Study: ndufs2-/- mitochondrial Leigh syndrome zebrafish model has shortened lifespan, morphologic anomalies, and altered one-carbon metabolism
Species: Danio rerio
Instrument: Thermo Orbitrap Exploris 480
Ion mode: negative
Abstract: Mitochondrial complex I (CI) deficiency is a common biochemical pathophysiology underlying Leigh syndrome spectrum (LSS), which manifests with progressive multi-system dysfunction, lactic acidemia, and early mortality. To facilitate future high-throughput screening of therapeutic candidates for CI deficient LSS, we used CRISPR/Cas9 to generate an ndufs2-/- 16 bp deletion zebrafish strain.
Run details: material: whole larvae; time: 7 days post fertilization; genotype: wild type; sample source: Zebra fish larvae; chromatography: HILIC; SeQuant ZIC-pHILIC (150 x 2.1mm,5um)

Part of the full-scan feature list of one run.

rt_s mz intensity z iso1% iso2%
204 215.129 1.1e5 - - -
205 227.093 8.0e5 - - -
205 842.530 1.4e5 - - -
205 498.866 1.4e5 - - -
205 183.067 1.3e5 - - -
205 480.301 1.2e5 - - -
207 135.012 5.8e5 - - -
207 143.035 5.0e5 - - -
207 130.015 4.6e5 - - -
207 128.933 4.1e5 - - -
207 208.073 3.9e5 - - -
207 172.098 3.9e5 - - -
207 136.943 3.6e5 - - -
207 246.058 2.8e5 - - -
207 298.157 1.7e5 - - -
207 119.947 1.6e5 - - -
208 282.081 8.9e5 - - -
208 291.201 3.6e5 - - -
208 113.000 3.4e5 - - -
208 316.188 3.4e5 - - -
208 631.310 2.7e5 - - -
208 209.046 2.3e5 - - -
208 248.097 2.2e5 - - -
208 217.109 1.7e5 - - -
208 593.875 1.4e5 - - -
208 787.563 1.4e5 - - -
208 426.950 1.3e5 - - -
208 174.965 1.2e5 - - -
208 99.045 1.1e5 - - -
210 166.055 8.3e5 - - -
210 236.097 5.4e5 - - -
210 312.173 3.7e5 - - -
210 547.286 3.4e5 - - -
210 271.192 3.2e5 - - -
210 103.015 2.6e5 - - -
210 340.204 1.9e5 - - -
210 225.988 1.9e5 - - -
210 594.883 1.5e5 - - -
210 144.042 1.4e5 - - -
210 136.949 1.3e5 - - -
